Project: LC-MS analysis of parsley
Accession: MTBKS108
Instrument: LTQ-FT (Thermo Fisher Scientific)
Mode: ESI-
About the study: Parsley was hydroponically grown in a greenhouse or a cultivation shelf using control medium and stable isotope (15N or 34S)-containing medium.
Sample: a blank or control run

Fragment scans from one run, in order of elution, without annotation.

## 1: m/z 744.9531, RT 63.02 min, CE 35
245.266;5
279.236;15
385.233;4
407.135;5
464.204;3
507.492;40
508.392;38
509.499;3
521.324;3
626.356;3
681.031;100
700.403;6
708.985;5
727.551;4

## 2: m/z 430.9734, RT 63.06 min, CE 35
168.923;95
281.149;79
331.380;26
371.180;29
384.056;48
385.029;39
386.168;100
387.159;75
387.881;32
394.271;26
395.344;22
410.903;58
412.402;57
413.279;88

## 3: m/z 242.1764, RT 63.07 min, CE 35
181.081;73
198.160;5
205.894;1
224.138;10
225.226;100

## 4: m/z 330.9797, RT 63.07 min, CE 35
202.945;2
215.270;1
235.030;7
242.967;3
263.233;1
267.117;2
268.233;2
269.150;5
273.288;2
285.226;9
287.265;12
295.258;10
311.152;2
313.266;100

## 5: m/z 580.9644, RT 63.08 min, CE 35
268.976;35
281.021;58
294.816;35
317.258;92
331.004;35
381.059;33
485.014;41
517.218;35
530.695;34
534.802;100
537.259;41
545.247;44
548.565;67
562.053;55

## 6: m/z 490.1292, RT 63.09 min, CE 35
390.399;2
393.443;4
409.403;2
419.004;4
429.319;2
439.404;2
443.386;13
444.205;7
452.260;2
454.277;100
469.049;3
471.498;8
472.376;2
474.535;3

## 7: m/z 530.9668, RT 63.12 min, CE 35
281.091;72
331.056;72
381.219;69
434.306;79
446.987;66
452.228;52
472.379;36
473.120;57
484.664;60
485.477;100
486.321;45
493.141;40
511.218;67
513.809;42

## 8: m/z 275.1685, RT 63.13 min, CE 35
231.000;2
254.948;2
257.262;100
259.119;2

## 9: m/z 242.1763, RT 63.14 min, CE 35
181.209;92
198.142;5
206.050;1
206.936;2
224.152;8
225.234;100
233.242;2

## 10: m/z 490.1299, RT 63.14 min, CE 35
165.916;2
281.968;2
340.260;3
371.287;6
408.455;2
430.010;6
444.311;16
444.914;2
452.650;2
454.100;100
454.766;2
463.249;2
468.288;2
472.017;3

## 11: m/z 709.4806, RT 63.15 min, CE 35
500.214;34
558.121;39
614.141;32
627.736;35
643.194;51
651.117;28
664.023;66
665.184;68
666.459;41
683.404;100
690.173;25
691.924;84
692.613;24
701.367;28

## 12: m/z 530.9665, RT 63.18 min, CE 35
218.911;36
231.163;30
251.313;35
269.055;48
281.037;47
330.959;100
411.103;80
434.430;57
468.130;52
470.470;54
484.335;52
487.391;84
494.309;41
513.406;54

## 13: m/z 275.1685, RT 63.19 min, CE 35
257.140;100
259.193;3

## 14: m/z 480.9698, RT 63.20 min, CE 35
169.038;72
213.151;30
219.237;54
245.051;51
281.023;36
331.051;45
354.260;37
413.132;72
434.133;80
435.158;96
438.129;100
449.473;84
462.512;56
463.283;61

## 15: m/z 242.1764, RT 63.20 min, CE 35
140.140;1
181.188;58
225.088;100

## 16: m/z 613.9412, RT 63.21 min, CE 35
287.124;34
305.290;68
410.139;42
440.208;31
460.938;35
483.241;67
498.352;43
508.388;35
567.362;98
569.185;41
573.894;85
586.560;30
594.405;100
595.376;37

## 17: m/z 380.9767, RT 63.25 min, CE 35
261.004;11
267.285;11
283.028;15
289.329;9
293.185;20
308.243;16
319.389;10
335.112;40
336.113;16
337.255;35
361.192;11
362.328;100
363.296;44
365.437;29

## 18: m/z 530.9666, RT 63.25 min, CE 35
169.066;49
280.949;100
331.079;78
435.192;73
443.211;27
469.236;60
473.237;27
485.015;24
486.236;35
486.924;31
511.016;34
512.815;52
513.545;32
518.991;27

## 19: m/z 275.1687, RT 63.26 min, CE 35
231.104;2
257.173;100
259.265;4

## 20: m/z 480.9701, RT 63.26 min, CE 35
168.985;49
245.029;30
263.104;47
281.125;100
331.035;67
392.063;22
393.094;18
407.383;22
409.198;22
434.228;20
435.455;38
440.933;46
462.498;46
463.515;20

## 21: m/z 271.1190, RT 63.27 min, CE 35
129.150;4
139.166;4
152.975;4
209.262;14
211.197;15
225.257;7
227.068;61
228.987;4
233.116;3
235.107;6
243.020;6
252.015;6
253.186;100
255.151;36

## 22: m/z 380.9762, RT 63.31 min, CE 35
168.821;53
230.795;66
238.908;54
281.042;81
285.143;73
301.082;54
312.177;43
320.672;67
321.327;46
324.181;58
334.241;45
336.385;43
337.253;98
363.309;100

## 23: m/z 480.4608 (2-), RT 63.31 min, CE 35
169.006;32
245.154;13
269.022;27
281.076;100
315.262;16
331.112;16
404.386;21
406.462;12
434.709;47
435.488;54
436.351;19
437.074;46
444.578;15
463.102;36

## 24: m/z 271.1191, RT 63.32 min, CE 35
98.951;10
131.065;8
173.175;6
205.054;6
209.114;12
211.268;16
212.958;8
217.157;5
225.273;23
227.164;66
235.008;17
243.049;7
253.250;100
255.177;21

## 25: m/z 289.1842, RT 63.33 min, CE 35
223.978;1
271.191;100
273.147;3

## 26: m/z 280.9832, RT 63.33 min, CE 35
113.013;3
143.184;2
152.971;3
167.072;2
207.178;2
220.904;2
234.824;10
237.013;53
239.250;3
253.272;3
254.873;3
261.988;3
263.030;75
265.103;100

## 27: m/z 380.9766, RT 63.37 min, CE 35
119.012;13
251.009;13
263.986;15
286.330;26
293.363;12
322.257;21
336.146;9
337.385;55
345.394;11
346.243;44
361.086;32
362.287;100
363.083;27
364.121;13

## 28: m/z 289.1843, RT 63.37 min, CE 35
245.174;2
271.200;100
273.299;1

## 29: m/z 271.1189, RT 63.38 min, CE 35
92.996;4
129.011;3
130.983;11
167.134;4
183.082;10
205.109;5
210.937;9
225.030;12
226.009;7
227.288;71
243.046;6
251.004;3
253.226;100
255.091;20

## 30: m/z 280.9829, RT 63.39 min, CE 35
177.094;2
191.843;4
201.081;1
209.077;2
221.258;4
223.252;5
234.976;3
237.036;54
239.200;8
252.053;1
263.192;42
265.184;100
265.922;3
